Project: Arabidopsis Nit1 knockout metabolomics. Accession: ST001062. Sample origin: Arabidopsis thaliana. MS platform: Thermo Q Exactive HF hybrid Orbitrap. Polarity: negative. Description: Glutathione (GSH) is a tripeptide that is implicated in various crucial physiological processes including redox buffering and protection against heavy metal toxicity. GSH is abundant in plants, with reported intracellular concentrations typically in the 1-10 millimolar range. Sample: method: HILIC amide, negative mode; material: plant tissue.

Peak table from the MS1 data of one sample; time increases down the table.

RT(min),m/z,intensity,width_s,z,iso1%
6.12,659.124,1.8e6,2,1,28
6.12,418.085,1.2e6,2,1,14
6.12,463.049,8.6e5,2,1,19
6.13,514.157,5.2e5,2,1,28
6.14,341.124,1.8e6,4,1,19
6.14,129.018,1.6e6,8,-,-
6.14,223.025,8.5e5,11,1,10
6.14,112.987,6.2e5,5,1,7
6.14,89.023,4.4e5,3,-,-
6.14,134.864,2.9e5,10,-,-
6.14,531.147,2.7e5,2,-,-
6.15,173.008,3.0e6,9,1,7
6.15,142.998,1.9e6,9,1,6
6.15,99.008,1.5e6,8,-,-
6.15,132.867,5.1e5,10,-,-
6.15,273.025,3.8e5,3,-,-
6.15,185.031,2.7e5,9,-,-
6.15,440.024,2.7e5,7,-,-
6.16,236.005,3.0e6,9,1,7
6.16,111.008,8.2e5,5,1,7
6.16,124.983,4.1e5,3,-,-
6.16,325.078,4.0e5,7,1,13
6.16,242.015,3.8e5,9,-,-
6.16,347.026,2.9e5,3,1,9
6.16,424.050,2.9e5,6,1,17
6.16,146.965,2.6e5,3,-,-
6.16,306.076,2.6e5,2,-,-
6.16,495.075,1.3e6,2,1,21
6.16,549.086,8.7e5,3,1,23
6.16,446.116,8.3e5,2,1,18
6.16,145.013,5.5e5,10,-,-
6.16,345.109,5.3e5,3,1,18
6.16,89.023,4.4e5,3,-,-
6.16,112.984,3.6e5,6,1,12
6.16,85.028,3.4e5,10,-,-
6.16,224.005,3.1e5,9,-,-
6.17,500.157,1.6e6,4,1,26
6.18,236.056,1.3e6,6,1,12
6.18,133.050,1.3e6,8,1,7
6.18,355.104,3.2e5,4,1,19
6.18,481.174,2.9e5,3,-,-
6.18,339.109,2.6e5,3,-,-
6.19,214.880,3.7e5,2,-,-
6.19,242.052,2.8e5,9,-,-
6.20,187.861,5.8e5,2,-,-
6.20,189.857,4.1e5,2,-,-
6.20,284.107,2.6e5,4,-,-
6.20,100.932,1.0e6,3,-,-
6.20,144.922,3.1e5,3,-,-
6.21,217.035,1.5e6,2,-,-
6.21,357.119,1.1e6,3,1,13
6.21,93.971,4.6e5,4,-,-
6.22,550.161,2.5e6,3,1,24
6.23,293.975,3.1e6,5,-,-
6.23,194.792,1.2e6,5,-,-
6.23,193.310,1.1e6,4,-,-
6.23,197.056,1.0e6,4,-,-
6.23,196.339,6.6e5,3,-,-
6.23,191.798,6.2e5,3,-,-
6.23,338.089,5.2e5,2,-,-
6.23,96.519,5.0e5,8,-,-
6.23,79.955,3.4e6,3,-,-
6.23,197.394,1.9e6,4,-,-
6.23,190.787,1.8e6,4,-,-
6.23,193.305,1.7e6,4,-,-
6.23,533.145,1.5e6,2,1,24
6.23,390.087,8.1e5,3,-,-
6.24,197.391,2.1e6,4,-,-
6.24,190.790,2.0e6,4,-,-
6.24,93.972,1.3e6,4,-,-
6.24,97.278,8.6e5,4,-,-
6.24,81.952,8.3e5,5,-,-
6.24,304.247,3.2e5,4,-,-
6.25,97.276,1.7e6,4,-,-
6.25,535.132,1.4e6,5,-,-
6.25,122.975,8.4e5,4,-,-
6.25,106.980,7.3e5,3,-,-
6.27,374.113,3.4e6,7,1,15
6.27,388.071,1.6e6,7,-,-
6.27,374.077,1.4e6,5,-,-
6.27,368.066,9.6e5,5,-,-
6.27,384.061,6.1e5,6,-,-
6.27,115.920,3.6e5,7,-,-
6.27,96.521,2.9e5,3,-,-
6.28,540.140,1.5e6,3,-,-
6.28,100.932,1.2e6,4,-,-
6.28,530.082,8.2e5,2,-,-
6.28,300.094,7.9e5,2,-,-
6.28,278.011,3.9e5,7,-,-
6.28,347.098,5.3e5,2,-,-
6.28,365.124,5.3e5,3,-,-
6.28,408.079,3.8e5,3,-,-
6.28,237.098,3.0e5,2,-,-
6.29,133.049,1.1e6,3,-,-
6.30,89.023,3.6e5,6,-,-
6.30,367.161,3.1e5,2,-,-
6.30,293.070,2.8e5,8,-,-
6.30,144.922,2.8e5,25,-,-
6.31,411.088,2.7e6,5,1,16
6.31,427.062,1.8e6,6,1,15
